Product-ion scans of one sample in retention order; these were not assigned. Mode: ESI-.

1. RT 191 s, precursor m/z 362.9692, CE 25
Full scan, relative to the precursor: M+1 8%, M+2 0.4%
strong (>30%): 202.0788
medium (5-30%): 202.1012 168.9893 202.0502 318.9799
weak (<5%): 202.1135 202.8884 118.9923 202.1079

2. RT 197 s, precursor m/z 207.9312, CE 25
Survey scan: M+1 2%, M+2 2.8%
strong (>30%): 202.0788
medium (5-30%): 202.1013 202.0505
weak (<5%): 202.1073 145.9307 101.9407 202.8878

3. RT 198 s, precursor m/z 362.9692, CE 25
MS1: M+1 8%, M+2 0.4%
strong (>30%): 202.0788
medium (5-30%): 168.9893 318.9802 202.1011 202.0500
weak (<5%): 118.9923 202.1139

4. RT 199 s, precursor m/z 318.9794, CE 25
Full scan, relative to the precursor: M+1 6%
strong (>30%): 202.0788 168.9893
medium (5-30%): 318.9797 118.9923 202.1010 202.1074
weak (<5%): 202.1137 202.8866

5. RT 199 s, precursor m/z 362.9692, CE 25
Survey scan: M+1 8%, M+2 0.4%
strong (>30%): 202.0788
medium (5-30%): 168.9893 202.1012 318.9799 202.0499
weak (<5%): 202.0444 202.1073 118.9922 202.8889 150.9384

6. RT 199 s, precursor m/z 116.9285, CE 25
strong (>30%): 116.9282 99.9255
medium (5-30%): 73.0291

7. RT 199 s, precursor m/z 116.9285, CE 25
strong (>30%): 116.9282 99.9255
medium (5-30%): 100.9256 73.0291

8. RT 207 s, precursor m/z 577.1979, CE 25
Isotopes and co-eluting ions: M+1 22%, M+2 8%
strong (>30%): 202.0788
medium (5-30%): 88.9876 202.1013 202.0499 89.0241
weak (<5%): 325.1143 202.1142 161.0455 163.0612 101.0241

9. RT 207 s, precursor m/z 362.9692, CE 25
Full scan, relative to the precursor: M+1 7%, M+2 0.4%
strong (>30%): 202.0788
medium (5-30%): 318.9799 168.9893 202.1012 202.0499 118.9923
weak (<5%): 202.1138

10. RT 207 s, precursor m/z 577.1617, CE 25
strong (>30%): 202.0788
medium (5-30%): 88.9877 202.1011 89.0241 202.0500
weak (<5%): 202.0443 202.1074 325.1149 202.1196 101.0242 161.0458 202.8884 205.0719 163.0616

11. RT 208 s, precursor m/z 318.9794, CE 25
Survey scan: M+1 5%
strong (>30%): 202.0788 168.9893 318.9799
medium (5-30%): 118.9924 202.1012 202.0496
weak (<5%): 202.1073 202.0448 202.1140 150.9411

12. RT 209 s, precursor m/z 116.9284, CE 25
strong (>30%): 116.9282 99.9255
medium (5-30%): 73.0291

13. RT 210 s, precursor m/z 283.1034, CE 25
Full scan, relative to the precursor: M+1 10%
strong (>30%): 202.0788
medium (5-30%): 202.1011 202.0498
weak (<5%): 202.0444 202.1074

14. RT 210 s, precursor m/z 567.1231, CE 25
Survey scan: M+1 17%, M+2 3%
strong (>30%): 202.0788
medium (5-30%): 202.1012 202.1077 202.0442
weak (<5%): 202.8880

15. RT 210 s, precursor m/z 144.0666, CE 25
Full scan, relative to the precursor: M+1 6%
strong (>30%): 144.0664 77.0550 99.0532

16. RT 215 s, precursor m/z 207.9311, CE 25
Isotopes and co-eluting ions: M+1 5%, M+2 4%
strong (>30%): 202.0788
medium (5-30%): 202.1010 101.9407
weak (<5%): 202.1076 145.9304 201.0707 202.8876

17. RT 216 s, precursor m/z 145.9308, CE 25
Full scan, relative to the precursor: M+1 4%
strong (>30%): 101.0603 83.0499 97.8614 99.9256 125.0810 74.0328 100.9330

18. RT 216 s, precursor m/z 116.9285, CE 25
strong (>30%): 116.9282 99.9255
medium (5-30%): 73.0291

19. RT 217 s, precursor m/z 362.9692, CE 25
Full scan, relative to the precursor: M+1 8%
strong (>30%): 202.0788
medium (5-30%): 168.9893 318.9800 202.1010 202.0500 118.9923
weak (<5%): 202.1074 202.1136

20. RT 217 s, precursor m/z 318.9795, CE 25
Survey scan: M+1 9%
strong (>30%): 202.0788 168.9893 318.9799
medium (5-30%): 118.9923 202.1010 202.1074
weak (<5%): 202.1136 202.8880

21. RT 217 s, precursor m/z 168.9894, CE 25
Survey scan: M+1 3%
strong (>30%): 168.9893
medium (5-30%): 150.9508 150.9431 150.9343
weak (<5%): 123.8510

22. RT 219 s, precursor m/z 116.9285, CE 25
strong (>30%): 116.9282 99.9255
medium (5-30%): 100.9256 73.0290

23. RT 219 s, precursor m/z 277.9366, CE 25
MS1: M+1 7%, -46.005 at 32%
strong (>30%): 202.0788
medium (5-30%): 202.1010 102.9485 202.0503 171.9464 146.9383
weak (<5%): 202.1074 115.9565 141.9359

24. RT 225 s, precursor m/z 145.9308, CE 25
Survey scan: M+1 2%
strong (>30%): 101.0605 99.9254 83.0499 55.9970 82.8767 87.0084 108.0554

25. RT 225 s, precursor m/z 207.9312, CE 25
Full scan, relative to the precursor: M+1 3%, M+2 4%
strong (>30%): 202.0788
medium (5-30%): 202.1009 202.0504 101.9407 145.9306
weak (<5%): 202.1074 117.9356 201.0716 202.8883

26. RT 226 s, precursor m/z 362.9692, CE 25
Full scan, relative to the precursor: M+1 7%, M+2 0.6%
strong (>30%): 202.0788
medium (5-30%): 168.9894 318.9801 202.1010 202.0503 202.0442 118.9922
weak (<5%): 202.1075 202.8892

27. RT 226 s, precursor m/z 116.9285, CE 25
strong (>30%): 116.9282 99.9255
medium (5-30%): 73.0291

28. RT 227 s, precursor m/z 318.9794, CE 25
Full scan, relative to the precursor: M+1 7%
strong (>30%): 202.0788 168.9893 318.9796
medium (5-30%): 118.9923 202.1011 202.1073
weak (<5%): 202.1146 150.9396

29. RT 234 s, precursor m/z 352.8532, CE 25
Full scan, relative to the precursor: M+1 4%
strong (>30%): 202.0788
medium (5-30%): 202.1013 202.1074
weak (<5%): 146.9385 174.8789 218.8689 150.9354 102.9483

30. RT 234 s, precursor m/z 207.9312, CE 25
strong (>30%): 202.0788
medium (5-30%): 202.1011 101.9406 202.1075
weak (<5%): 145.9308 117.9356 106.9435

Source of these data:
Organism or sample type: Homo sapiens
Instrument: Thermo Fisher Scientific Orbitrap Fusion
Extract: methanol
Material: infant stool
Clinical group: maternal vitamin D deficient (25-D <20 ng/mL)
Sample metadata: vitamin d status: Low; sample source: Infant Stool MS Ionization; chromatography: Reversed phase; Phenomenex Luna C18 (100 mm x 1 mm, 3-micron, 100 angstrom Pore)
Dataset: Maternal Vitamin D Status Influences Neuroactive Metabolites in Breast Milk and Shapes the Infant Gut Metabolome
